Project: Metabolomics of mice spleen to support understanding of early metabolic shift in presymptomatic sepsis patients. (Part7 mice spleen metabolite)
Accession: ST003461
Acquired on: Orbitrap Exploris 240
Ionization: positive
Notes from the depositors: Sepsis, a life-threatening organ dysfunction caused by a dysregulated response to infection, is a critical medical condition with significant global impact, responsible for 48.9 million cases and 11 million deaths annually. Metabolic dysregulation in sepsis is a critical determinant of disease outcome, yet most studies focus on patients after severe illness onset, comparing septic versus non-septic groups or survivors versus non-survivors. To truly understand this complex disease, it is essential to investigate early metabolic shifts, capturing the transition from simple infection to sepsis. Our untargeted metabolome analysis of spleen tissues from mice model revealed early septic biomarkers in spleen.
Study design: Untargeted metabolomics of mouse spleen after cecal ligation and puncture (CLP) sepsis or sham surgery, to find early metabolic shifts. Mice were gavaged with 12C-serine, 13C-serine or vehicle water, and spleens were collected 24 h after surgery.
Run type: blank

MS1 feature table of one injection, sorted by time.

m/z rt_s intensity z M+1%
103.075 764 6.0e4 - -
313.177 764 5.9e4 - -
315.253 764 6.9e4 - -
585.477 765 1.4e5 - -
477.301 765 1.0e5 - -
694.496 765 9.7e4 - -
481.890 765 8.3e4 - -
700.260 765 6.4e4 - -
549.507 765 6.0e4 - -
632.277 765 5.7e4 - -
369.384 766 7.4e4 - -
518.812 766 6.8e4 - -
471.795 766 6.2e4 - -
653.407 766 6.1e4 - -
121.954 766 5.9e4 - -
584.473 767 3.6e5 - -
631.393 767 7.7e4 - -
150.113 767 5.9e4 - -
285.221 768 1.2e5 - -
237.221 768 6.8e4 - -
96.044 768 6.5e4 - -
716.437 768 6.4e4 - -
209.138 768 4.8e4 - -
625.588 768 8.3e4 - -
393.297 768 6.0e4 - -
469.295 768 5.6e4 - -
180.102 768 5.5e4 - -
601.374 768 5.4e4 - -
206.988 769 6.9e4 - -
470.812 769 6.6e4 - -
522.597 769 6.6e4 - -
532.710 769 6.6e4 - -
97.101 770 7.7e4 - -
397.272 770 7.6e4 - -
267.268 770 6.5e4 - -
148.973 770 5.0e4 - -
225.110 770 4.7e4 - -
202.144 770 4.6e4 - -
608.385 770 7.0e4 - -
431.777 770 6.4e4 - -
237.148 770 6.3e4 - -
114.055 770 6.1e4 - -
73.969 770 5.3e4 - -
503.799 771 7.8e4 - -
279.231 771 6.1e4 - -
158.962 771 6.1e4 - -
445.120 771 1.0e5 - -
513.322 771 9.8e4 - -
143.070 771 7.7e4 - -
148.097 771 6.0e4 - -
533.341 771 5.9e4 - -
185.154 771 5.9e4 - -
285.206 771 5.8e4 - -
245.051 771 5.7e4 - -
672.410 771 5.2e4 - -
496.421 772 4.0e5 1 31
136.990 772 7.3e4 - -
142.086 772 5.9e4 - -
309.241 772 5.7e4 - -
195.101 772 5.2e4 - -
494.173 773 8.7e4 - -
716.552 773 7.3e4 - -
657.585 773 6.7e4 - -
152.969 773 6.6e4 - -
319.284 773 6.5e4 - -
268.227 773 6.2e4 - -
168.102 773 6.1e4 - -
184.133 773 5.9e4 - -
369.384 773 5.7e4 - -
647.561 773 5.3e4 - -
600.698 774 1.0e5 - -
489.314 774 6.1e4 - -
452.395 775 3.3e5 1 26
183.174 775 8.2e4 - -
587.868 775 7.7e4 - -
337.932 775 6.8e4 - -
233.175 775 6.8e4 - -
402.358 775 5.5e4 - -
469.329 775 5.2e4 - -
304.261 775 2.9e5 - -
408.368 775 1.5e5 - -
672.526 775 1.2e5 - -
257.267 775 6.8e4 - -
265.253 775 6.7e4 - -
350.326 775 6.1e4 - -
192.008 775 5.5e4 - -
141.001 776 6.2e4 - -
716.437 776 6.2e4 - -
244.227 777 7.1e4 - -
391.342 777 6.5e4 - -
287.269 777 5.0e4 - -
225.185 777 6.2e4 - -
804.489 778 8.4e4 - -
218.211 778 7.5e4 - -
700.261 778 6.8e4 - -
106.086 778 6.0e4 - -
67.054 778 5.9e4 - -
257.248 779 8.5e4 - -
221.154 779 6.7e4 - -
133.959 779 5.9e4 - -
364.342 779 5.1e4 - -
366.373 779 4.7e4 - -
564.359 779 8.0e4 - -
246.178 779 6.9e4 - -
245.051 779 5.6e4 - -
565.855 780 8.0e4 - -
85.101 780 7.1e4 - -
326.147 780 6.9e4 - -
297.242 780 6.7e4 - -
664.662 780 5.7e4 - -
267.158 780 5.0e4 - -
136.990 781 7.3e4 - -
357.281 781 6.7e4 - -
88.022 781 6.0e4 - -
376.820 781 5.8e4 - -
469.329 781 5.8e4 - -
207.159 781 5.3e4 - -
362.327 781 2.1e5 - -
239.237 781 1.8e5 - -
374.307 781 1.5e5 - -
379.263 781 1.1e5 - -
388.323 781 6.8e4 - -
328.012 781 6.6e4 - -
230.183 781 6.2e4 - -
152.969 781 5.9e4 - -
557.348 782 1.1e5 - -
144.102 782 6.5e4 - -
269.174 782 6.2e4 - -
130.123 782 5.9e4 - -
184.133 782 5.1e4 - -
584.473 783 2.3e5 1 31
439.203 783 8.3e4 - -
397.272 783 6.7e4 - -
522.597 783 6.1e4 - -
288.290 783 5.6e4 - -
96.044 783 5.5e4 - -
216.085 783 5.1e4 - -
744.452 783 4.8e4 - -
270.279 783 1.8e5 - -
230.890 783 7.1e4 - -
361.222 783 7.1e4 - -
760.463 784 8.7e4 - -
196.126 784 7.9e4 - -
177.956 784 7.7e4 - -
195.101 784 5.9e4 - -
241.143 784 5.4e4 - -
168.102 785 8.1e4 - -
174.962 785 7.7e4 - -
719.703 785 7.1e4 - -
215.126 785 6.3e4 - -
253.946 785 5.3e4 - -
369.384 785 8.6e4 - -
135.969 785 6.6e4 - -
200.165 785 5.5e4 - -
431.777 785 5.5e4 - -
540.447 786 2.6e5 1 27
87.085 786 9.0e4 - -
429.369 786 8.0e4 - -
207.174 786 6.7e4 - -
336.326 786 6.6e4 - -
467.301 786 5.2e4 - -
291.195 787 9.8e4 - -
632.277 787 6.7e4 - -
180.102 787 6.2e4 - -
670.232 787 6.7e4 - -
142.086 787 5.7e4 - -
229.143 787 5.6e4 - -
716.552 788 9.9e4 - -
469.295 788 7.3e4 - -
518.813 788 6.8e4 - -
244.227 788 6.3e4 - -
184.133 788 6.0e4 - -
491.309 789 8.9e4 - -
601.375 789 8.1e4 - -
549.507 789 6.7e4 - -
570.458 789 8.5e4 - -
143.070 789 6.4e4 - -
150.112 789 6.1e4 - -
267.268 789 5.2e4 - -
672.526 790 1.2e5 1 41
497.424 790 7.7e4 - -
528.767 790 7.1e4 - -
331.889 790 6.3e4 - -
142.123 790 5.9e4 - -
447.283 790 5.6e4 - -
221.154 790 5.3e4 - -
114.066 791 5.9e4 - -
158.118 791 5.4e4 - -
672.410 791 5.0e4 - -
146.118 791 4.7e4 - -
511.327 791 7.1e4 - -
202.144 791 6.3e4 - -
350.326 791 6.3e4 - -
88.039 791 6.1e4 - -
282.204 791 5.3e4 - -
628.499 792 2.0e5 1 36
154.123 792 6.6e4 - -
174.992 792 5.4e4 - -
579.362 792 8.3e4 - -
213.185 792 8.0e4 - -
